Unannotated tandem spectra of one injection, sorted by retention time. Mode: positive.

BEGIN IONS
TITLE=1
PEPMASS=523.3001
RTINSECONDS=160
520.7543 34
520.2631 16
481.2349 17
450.2938 15
428.7031 16
411.8852 16
410.1053 15
403.1969 17
379.1555 21
376.1679 25
305.1581 21
305.0604 15
296.1999 15
283.1450 15
273.0502 15
261.1287 20
243.1236 27
223.1518 16
207.1859 16
199.0443 21
198.1120 21
195.1145 15
190.1128 16
185.1306 36
177.1103 47
173.0713 18
167.0872 17
165.0843 18
149.0916 15
133.0852 100
113.0512 19
109.0296 14
95.0837 15
91.0474 52
89.0598 90
84.0821 25
END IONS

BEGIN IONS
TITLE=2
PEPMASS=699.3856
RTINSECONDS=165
699.3763 100
697.3696 10
696.8713 24
696.3656 38
569.3149 8
525.2914 7
482.2758 3
481.2564 5
437.2369 10
419.2238 4
393.2079 6
375.2055 4
373.1714 3
349.1788 6
349.1426 3
331.1734 3
305.1570 6
287.1507 4
261.1276 4
259.1202 5
251.0847 4
243.1261 3
239.1494 3
207.0500 6
195.1240 3
189.0426 6
177.1118 15
175.1023 4
163.0276 3
155.0684 7
133.0849 39
131.0727 4
113.0608 4
90.0620 4
89.0588 44
87.0448 5
END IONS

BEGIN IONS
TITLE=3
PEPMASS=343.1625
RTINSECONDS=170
343.1635 100
313.1279 8
292.1959 6
271.1864 6
271.1612 9
270.1609 6
269.1626 7
265.1494 7
256.0593 8
248.2247 7
240.1301 5
237.1252 6
231.0964 5
224.2017 7
216.1775 9
215.1522 5
213.1283 6
210.1273 6
196.1190 6
194.1427 6
193.0284 5
191.1079 7
190.0578 8
187.1071 6
186.0898 5
181.0768 6
173.1293 8
160.0814 6
146.1010 5
145.0867 8
141.1304 5
134.0614 7
119.0816 5
107.0860 7
107.0451 5
86.0937 6
END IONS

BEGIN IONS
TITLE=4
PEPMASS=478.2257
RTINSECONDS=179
478.2262 100
458.3680 15
453.3025 12
433.2310 8
432.2237 20
422.1331 8
414.1902 10
388.2224 8
386.2435 19
386.2174 13
382.3497 22
375.2450 11
374.2436 8
364.1204 7
338.1180 9
312.2232 7
311.1606 7
310.0691 8
294.3415 7
292.1235 7
290.1418 7
279.1161 7
272.1129 7
243.1732 15
225.0964 7
197.1314 21
194.1047 13
186.1242 12
169.1041 10
157.1047 7
135.0807 8
132.0146 7
131.0850 7
125.0395 7
99.0418 7
91.0547 9
END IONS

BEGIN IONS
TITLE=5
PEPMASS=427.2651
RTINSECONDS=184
427.2656 100
425.2868 5
425.2334 20
412.2610 4
397.6555 5
389.2282 4
351.1904 6
343.0636 4
309.1654 6
305.1756 4
302.1657 4
298.1172 4
291.1326 6
281.1779 5
265.0797 4
253.1294 4
247.1720 4
232.1049 4
230.0937 4
227.0399 6
217.1973 4
212.1112 5
212.0962 5
201.1584 4
201.1354 4
199.1362 7
191.0563 5
189.1250 6
187.1108 5
185.0161 5
175.1073 4
169.0840 5
165.0783 5
123.0814 4
115.0426 4
107.0900 4
END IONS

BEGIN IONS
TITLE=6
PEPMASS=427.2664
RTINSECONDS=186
427.2673 100
425.2742 25
425.2295 22
420.0203 11
403.1664 11
394.2176 14
388.7282 12
355.0511 17
352.1405 13
337.2208 18
336.3725 15
319.2446 17
285.1970 12
269.1909 14
246.1857 13
243.1527 10
237.1131 12
229.0736 10
220.0737 10
216.1450 15
215.0646 13
207.9970 10
203.1845 13
194.1082 11
191.0091 12
186.1276 16
172.0712 13
155.0843 10
133.0641 10
132.0532 10
131.0875 23
126.0770 13
120.0877 9
117.0933 11
112.0529 14
84.0796 12
END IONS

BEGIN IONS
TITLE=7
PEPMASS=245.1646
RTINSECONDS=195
245.1668 7
228.1457 8
218.1401 8
212.1623 11
207.1310 7
199.0852 8
176.0263 10
163.0260 6
162.1153 6
144.0822 100
143.0484 10
138.0414 9
91.0530 15
85.0639 6
END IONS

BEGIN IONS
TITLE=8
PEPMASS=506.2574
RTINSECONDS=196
506.2527 100
503.3371 12
503.2917 14
489.2046 9
470.2692 10
470.2344 15
461.2538 9
447.3050 10
442.2313 15
424.6585 12
416.2585 9
414.2659 18
374.1989 10
307.1114 10
304.2444 9
285.1866 16
279.1800 9
271.2056 15
238.0986 11
237.1141 12
225.1236 10
217.0716 12
209.1304 10
201.0932 11
199.1398 11
188.1404 10
188.0949 11
171.1138 9
161.1362 9
155.0950 10
147.1133 9
143.0839 15
141.0714 15
131.0827 10
130.0868 10
107.0883 11
END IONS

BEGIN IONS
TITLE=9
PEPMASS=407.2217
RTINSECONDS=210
407.2216 100
405.2605 7
405.1896 8
390.0850 9
388.2559 7
374.1507 8
368.1901 10
360.2601 6
359.2538 9
358.2233 6
351.2420 5
342.2540 6
341.2365 7
336.2107 8
321.1456 7
312.0257 8
301.2328 5
300.2430 6
264.1033 6
251.1405 5
240.0509 5
219.1512 5
207.0907 5
201.1229 5
200.1650 6
187.1464 7
184.0797 6
176.1185 8
173.1082 5
171.1124 16
167.0884 6
142.0611 11
136.0740 7
117.0703 6
115.0749 6
81.0708 8
END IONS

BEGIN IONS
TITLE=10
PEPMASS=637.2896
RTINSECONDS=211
637.2881 100
553.2440 6
519.2732 7
438.1928 5
431.1871 7
429.1641 11
305.1531 6
303.1699 5
303.1355 5
302.1535 12
301.1591 46
299.1713 5
299.1419 9
297.1635 6
286.1387 5
285.1189 6
283.1613 5
275.1407 7
273.1596 15
262.1896 6
258.1313 6
257.1266 18
257.1031 6
241.1304 11
229.1341 11
213.1053 8
212.1245 5
210.1035 6
200.1158 6
192.1005 6
191.0994 6
181.0854 5
164.0658 5
162.0569 7
157.0987 6
131.0731 6
END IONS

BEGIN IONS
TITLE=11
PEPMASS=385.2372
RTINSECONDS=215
385.2327 100
369.2443 9
367.2239 11
365.3395 8
353.7218 10
328.1927 9
323.2352 10
269.1884 9
247.1507 8
241.1165 13
231.1075 9
229.1566 9
228.1357 8
227.2438 9
213.1611 14
198.1238 9
191.1046 9
182.1061 9
177.0817 8
175.1097 16
174.1045 16
173.1302 12
171.1113 16
170.0983 10
161.1304 8
161.0968 16
159.1218 12
159.0652 18
157.1013 9
147.0810 9
143.0823 11
121.1013 13
121.0663 15
105.0699 8
98.0106 17
81.0680 10
END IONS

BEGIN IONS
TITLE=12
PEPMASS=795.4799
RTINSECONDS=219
764.8206 10
733.4437 10
719.2611 12
711.8677 9
664.7373 10
540.2718 8
510.2597 11
447.2490 12
414.2757 16
413.2675 100
411.1752 9
410.2366 14
410.2007 10
409.2352 66
406.2848 19
405.2796 34
404.2804 79
401.2220 9
391.2853 21
388.2550 12
374.6571 11
373.3012 12
373.2635 13
369.2522 9
355.2558 22
339.1774 9
327.2667 29
327.2232 9
312.0883 9
224.1039 9
199.1011 10
163.0724 10
140.1102 8
130.0455 12
129.0665 12
127.0448 10
END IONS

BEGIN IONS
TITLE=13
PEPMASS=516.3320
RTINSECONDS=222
516.3290 100
514.3544 6
498.3143 9
474.3357 5
463.2421 5
462.2216 6
425.2904 5
421.2838 4
411.2372 6
400.3342 4
395.1649 8
388.2827 11
382.2260 7
352.2174 4
307.2439 5
281.0587 5
234.1444 5
224.1359 5
220.1247 6
214.1679 5
212.1512 5
208.1289 5
207.0295 7
196.1197 7
194.0877 4
170.1100 5
163.1124 9
147.1174 7
145.0998 9
132.0919 9
129.0788 5
123.0780 7
111.0431 6
83.0677 6
82.0607 5
81.0691 7
END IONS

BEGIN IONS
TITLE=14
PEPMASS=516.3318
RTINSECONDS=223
516.3273 100
513.3517 7
499.3079 8
498.3236 8
495.2738 7
485.2183 9
475.2341 8
441.4597 7
439.2975 8
382.2484 8
365.2678 7
357.2108 8
259.1625 9
259.1363 10
256.1295 9
230.1093 7
230.0369 11
229.1042 9
210.1266 6
209.1326 7
198.1277 14
195.1362 6
193.0638 7
191.1424 7
189.0879 7
182.0962 8
177.1278 7
167.0808 7
159.0777 7
138.1289 9
131.0873 9
129.9862 7
109.1024 10
93.0705 15
81.0671 7
79.0543 10
END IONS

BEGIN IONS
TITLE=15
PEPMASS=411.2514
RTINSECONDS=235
411.2530 100
409.7488 8
398.1965 7
395.2184 8
373.2399 6
366.0387 5
355.1752 9
353.2705 9
337.2190 6
334.1403 6
313.0378 8
285.1423 5
261.2526 6
229.1375 6
211.1514 8
186.0526 8
163.1156 6
157.0983 7
119.0774 11
114.9542 12
108.0815 5
END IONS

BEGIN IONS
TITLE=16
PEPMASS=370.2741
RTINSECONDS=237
370.2697 73
368.2638 28
355.2663 48
354.2497 22
353.2530 100
340.6712 13
337.2491 41
336.2428 26
335.2441 31
330.0716 13
326.2502 15
279.1692 16
265.1559 16
241.1577 17
233.1558 12
232.0927 17
215.1767 23
215.1346 13
213.1284 19
201.1605 18
201.1261 15
191.1811 15
189.1303 13
177.0857 13
166.0806 13
163.1161 13
161.0974 26
155.0854 22
155.0246 17
147.0807 13
146.1003 18
135.0733 14
132.0561 14
130.0773 17
121.0637 45
114.0930 14
END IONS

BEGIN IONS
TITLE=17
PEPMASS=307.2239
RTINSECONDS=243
307.2276 100
288.2037 9
241.8861 8
235.0248 6
213.1293 12
205.1177 8
180.1030 10
178.0437 4
154.0488 8
148.0373 9
143.0861 7
141.1275 14
135.0752 7
125.0260 10
END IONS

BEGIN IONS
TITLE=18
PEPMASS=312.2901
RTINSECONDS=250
312.2909 100
290.2078 4
255.2510 10
254.7314 4
254.3062 3
254.2465 16
247.2098 4
238.1144 5
228.1019 3
222.0284 5
221.1060 7
212.2574 5
212.2345 11
198.1464 5
155.0835 4
149.0826 4
141.0274 3
135.1207 5
102.0501 5
100.0753 9
85.0635 3
84.9569 5
83.0882 7
79.0541 3
END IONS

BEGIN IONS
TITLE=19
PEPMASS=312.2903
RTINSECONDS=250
312.2928 100
303.1797 5
294.2756 5
265.1657 4
254.2480 14
252.2652 4
250.1372 8
231.0480 4
226.2567 3
218.1011 5
213.2453 9
212.2412 14
190.0495 5
189.0043 5
177.0827 10
169.0154 5
163.0736 9
98.1011 5
END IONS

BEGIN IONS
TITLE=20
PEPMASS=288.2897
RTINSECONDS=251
288.2909 98
277.1597 6
276.1760 8
271.2861 21
270.2803 100
268.1523 5
266.1373 6
266.0822 3
261.9871 3
258.1584 4
258.1341 3
254.2643 4
254.1642 5
252.2727 7
250.0676 6
249.1181 3
247.0773 4
246.0651 3
240.2551 4
229.1541 4
229.0872 3
226.2519 4
224.0373 5
222.9931 3
205.0468 5
198.2309 4
193.1667 3
192.1139 3
180.0783 5
172.1180 5
171.0339 5
169.0127 4
149.1263 5
120.0818 4
95.0867 4
83.0827 6
END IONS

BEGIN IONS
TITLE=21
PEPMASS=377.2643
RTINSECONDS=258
377.2652 100
363.3291 4
363.2176 2
359.2370 3
358.2934 5
357.2828 2
357.2162 3
355.1930 2
352.1348 3
349.2063 2
337.2024 4
337.1793 3
335.1700 3
334.1470 10
311.1344 2
310.2767 2
284.1216 3
273.1096 2
272.1525 3
255.2283 3
244.1842 3
238.2387 3
225.2070 3
213.2234 2
212.2451 3
206.1112 2
197.9864 2
164.1504 2
163.1473 2
158.0891 2
149.0563 3
135.0937 2
118.0477 3
115.9367 3
96.0925 3
81.0724 3
END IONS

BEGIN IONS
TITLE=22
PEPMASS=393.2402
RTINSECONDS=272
393.2437 100
383.8592 7
377.3153 21
355.2324 5
337.2139 8
315.1356 5
301.0391 10
300.0656 6
234.0400 7
209.1299 7
207.1327 8
187.1210 9
187.1010 6
181.1095 9
178.1566 5
175.1263 9
157.0156 13
149.0212 7
113.0718 10
111.1124 9
109.0600 8
96.0663 11
84.9591 8
END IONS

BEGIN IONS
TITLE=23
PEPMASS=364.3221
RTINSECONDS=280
364.3230 100
362.2769 9
341.1289 5
321.1472 5
320.2934 9
317.0818 5
305.2917 4
302.9645 6
278.2947 3
247.0278 4
209.1488 5
132.0913 8
123.1156 10
105.0701 5
95.0838 4
86.0585 7
END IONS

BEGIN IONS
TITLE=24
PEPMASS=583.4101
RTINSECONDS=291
583.4119 27
566.3992 6
565.4153 9
534.3633 5
522.4410 5
521.5688 5
521.4185 30
503.3952 6
487.7520 7
460.3380 18
459.3262 23
458.3292 100
458.2725 10
445.2687 7
440.3152 16
422.3128 9
396.3216 30
396.2000 6
388.2968 5
378.3058 10
339.2336 5
323.2435 6
293.1060 6
285.1725 6
265.2186 6
231.1357 5
225.1646 6
221.1517 6
201.1580 9
161.1334 5
145.0993 6
137.1297 6
126.0977 6
115.0509 6
111.0777 5
109.0875 5
END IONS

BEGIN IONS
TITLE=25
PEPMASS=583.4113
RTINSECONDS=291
583.4080 56
581.4437 11
579.3228 8
565.4025 19
565.3229 9
547.3965 10
539.2513 9
522.4163 12
521.4116 49
503.3882 10
492.7583 11
482.1911 9
460.3240 19
459.3315 49
458.3314 100
441.3013 16
440.3168 34
396.3293 44
394.3150 10
390.4067 9
385.8670 8
291.2048 11
284.2116 8
259.2021 10
246.9195 9
235.0424 9
232.0595 9
196.1213 10
156.0210 8
136.1166 10
126.0919 9
117.0882 9
117.0717 13
99.0392 11
83.0885 18
83.0741 8
END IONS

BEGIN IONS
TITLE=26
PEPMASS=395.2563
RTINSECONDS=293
395.2603 100
393.2503 16
390.4812 5
357.2785 9
349.3452 11
344.2629 7
319.3148 13
313.1824 9
253.1385 7
229.1943 11
203.1795 7
137.0574 9
135.1065 7
122.0267 11
76.0466 11
END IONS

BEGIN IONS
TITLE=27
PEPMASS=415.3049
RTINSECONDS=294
415.3017 77
413.2922 4
399.3264 3
374.2741 23
373.2721 100
373.1708 5
337.2695 5
337.1665 5
319.1547 3
319.0988 3
311.2304 4
247.0679 3
244.9305 3
241.1902 4
237.0430 3
211.1472 4
202.1183 4
197.1317 3
177.1304 7
174.9784 4
163.1577 3
160.1213 4
159.1127 4
147.0820 3
135.1206 3
133.1063 3
124.0845 4
123.0823 5
121.1000 12
115.0342 3
109.0992 6
109.0643 26
108.0913 4
97.0638 25
96.0722 4
93.0718 5
END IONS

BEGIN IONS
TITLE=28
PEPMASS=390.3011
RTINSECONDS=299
390.3023 100
374.7778 6
373.2954 8
371.3104 17
362.2039 8
336.2627 14
327.2718 18
301.0142 8
280.9822 13
265.1877 14
231.1740 9
215.1781 10
209.1374 8
203.1690 9
194.1414 13
167.0878 11
159.1053 11
139.0128 12
135.1189 8
133.1032 17
131.0813 11
121.1026 13
93.0671 14
91.0535 7
END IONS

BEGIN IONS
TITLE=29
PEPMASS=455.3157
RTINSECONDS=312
455.3156 100
453.3225 10
422.7892 7
381.0084 6
363.3083 7
335.2343 7
259.1668 5
245.1884 6
217.1927 6
217.1605 10
215.1324 5
214.1662 6
208.9178 7
205.1596 6
191.1429 8
175.1484 7
175.1125 6
166.1385 6
165.1144 8
163.1102 11
161.1344 12
161.0470 6
149.1360 12
149.0988 8
145.0988 7
143.0174 6
141.0710 6
137.1370 6
134.1024 6
133.0959 10
122.1041 7
111.0814 5
108.0923 7
107.0832 6
83.0816 7
81.0711 8
END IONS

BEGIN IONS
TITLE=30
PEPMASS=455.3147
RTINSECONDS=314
455.3172 100
453.3330 9
453.3046 13
452.2768 6
420.3451 6
371.2894 6
363.2710 6
315.2458 6
296.6885 7
273.2645 7
264.1619 8
245.1878 6
215.1405 7
211.0078 6
191.0953 6
183.1168 6
181.1357 6
175.1433 12
173.1331 6
163.1462 6
163.1128 10
150.0914 8
149.0979 10
147.1178 7
145.0592 6
143.0804 7
141.0705 6
133.0964 7
123.0808 13
121.1027 6
121.0604 7
119.0827 7
109.1007 6
95.0844 7
81.0689 6
80.9478 11
END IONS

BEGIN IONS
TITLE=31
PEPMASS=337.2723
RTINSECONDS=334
337.2694 83
335.2633 18
335.2231 22
312.2485 15
293.2626 13
269.2985 21
268.2986 100
268.1585 28
221.1562 17
215.0036 19
201.1640 14
182.9101 13
165.0905 17
164.9281 18
163.1109 13
125.0378 15
109.0237 18
85.1007 15
76.0460 17
END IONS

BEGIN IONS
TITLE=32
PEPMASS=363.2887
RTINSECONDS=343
361.4140 38
361.2903 88
326.0703 26
322.7640 76
294.3185 60
291.2981 95
291.2342 40
287.2316 43
286.2660 38
236.1957 26
235.2375 62
223.1698 48
219.0907 31
219.0322 43
215.1104 62
199.1410 90
178.1252 50
173.1348 71
169.8123 26
156.1437 55
135.1161 100
133.1007 38
130.0658 64
123.0561 55
105.0705 62
105.0484 45
95.0855 60
END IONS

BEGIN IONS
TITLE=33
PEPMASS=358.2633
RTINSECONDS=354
358.2623 100
340.2743 19
338.2652 10
335.3536 8
334.9864 8
322.2784 12
321.2577 15
304.2698 11
263.2444 14
235.1184 12
207.1386 30
198.1308 41
153.0908 15
134.9996 16
120.0956 23
116.9849 26
113.0614 17
111.1190 44
98.9734 13
95.0815 15
81.0677 17
END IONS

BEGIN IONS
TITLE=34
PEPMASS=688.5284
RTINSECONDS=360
688.5303 100
672.5129 3
671.5272 18
670.5174 30
653.4969 4
652.5118 3
615.4994 2
605.3309 5
574.4418 5
559.4029 4
558.3957 3
555.4394 2
554.4401 5
530.3604 3
528.3586 3
515.3576 2
502.3547 3
498.4138 3
478.3514 3
478.3123 3
464.3223 4
437.2817 4
374.7691 3
364.1646 2
360.2263 4
346.2562 3
264.1037 2
259.2038 3
249.1160 2
245.1144 3
240.1796 2
228.1762 3
215.1149 2
200.1454 2
175.1049 2
172.1100 2
END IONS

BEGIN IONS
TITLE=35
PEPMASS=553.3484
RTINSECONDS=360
553.3506 100
551.3896 1
551.2978 2
550.3722 2
548.8498 1
542.3914 1
539.4446 1
527.9969 1
510.2596 1
502.3440 1
476.1549 1
475.2527 1
467.3463 1
465.8214 1
401.2675 1
391.3011 1
355.2559 2
323.1172 1
303.0122 1
295.1238 1
263.1620 2
246.0911 1
245.2234 1
245.1429 1
237.1910 1
235.2366 1
221.1519 1
186.0985 1
179.9889 1
160.1052 1
159.1175 1
133.1033 1
113.0975 1
109.1000 1
107.0897 2
84.0812 1
END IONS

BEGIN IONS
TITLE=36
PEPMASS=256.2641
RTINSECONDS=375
256.2660 100
237.2264 7
228.8921 5
219.2166 5
183.1760 4
181.1191 4
173.1305 5
167.1340 4
157.0173 4
151.1480 3
121.1031 8
116.1087 6
111.1107 5
107.0902 7
97.1027 7
97.0702 11
95.0863 12
88.0733 8
83.0494 6
END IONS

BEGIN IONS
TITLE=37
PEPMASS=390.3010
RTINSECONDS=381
390.2968 4
374.3257 4
346.0968 2
272.1651 3
271.2407 3
197.0785 3
171.1766 3
168.0910 3
167.0886 16
166.0856 100
166.0427 3
137.1371 4
121.0842 9
120.0791 85
119.0732 4
118.0679 4
107.0856 3
103.0553 3
95.0883 5
83.0855 4
81.0698 7
78.9672 4
END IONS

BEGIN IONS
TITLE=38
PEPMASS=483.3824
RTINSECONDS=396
483.3827 100
481.7836 4
481.3696 15
481.3303 4
476.7109 2
465.3821 4
464.3839 8
464.3507 3
454.3719 4
453.3763 5
425.2452 3
381.2796 3
369.3269 2
337.2064 5
319.2712 2
302.2528 4
272.1850 4
262.1093 2
220.0276 3
219.1363 4
201.1113 5
195.0589 4
194.9750 4
193.1258 7
187.0059 4
162.0206 5
148.0849 5
140.9861 5
130.0448 4
85.0273 4
END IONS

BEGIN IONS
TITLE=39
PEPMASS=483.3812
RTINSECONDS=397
483.3809 100
481.3676 19
481.2996 17
480.3622 5
468.3946 5
467.3273 7
465.4019 4
454.3743 3
453.3665 9
451.3438 4
450.9260 6
439.3600 6
435.3817 4
424.3474 6
386.3509 6
384.9705 4
363.6806 11
279.1890 5
270.9280 4
253.1608 6
238.1560 5
219.1588 5
212.8824 4
196.9858 5
193.1295 8
187.0361 5
168.0009 5
166.0749 6
162.0384 4
162.0175 7
143.0731 6
139.1040 4
111.1191 5
93.0699 5
88.0213 7
END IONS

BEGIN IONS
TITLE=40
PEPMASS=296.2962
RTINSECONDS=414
276.2812 9
275.2598 48
275.1622 7
257.8290 5
257.2505 100
239.2358 12
145.1187 10
117.0951 11
113.0937 9
97.0994 9
95.0477 10
90.0638 13
83.0835 9
END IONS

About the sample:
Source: Homo sapiens
MS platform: maXis
Material: feces
Method: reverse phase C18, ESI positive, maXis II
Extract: methanol-water (1:1)
Clinical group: liver cirrhosis
Title: twin study
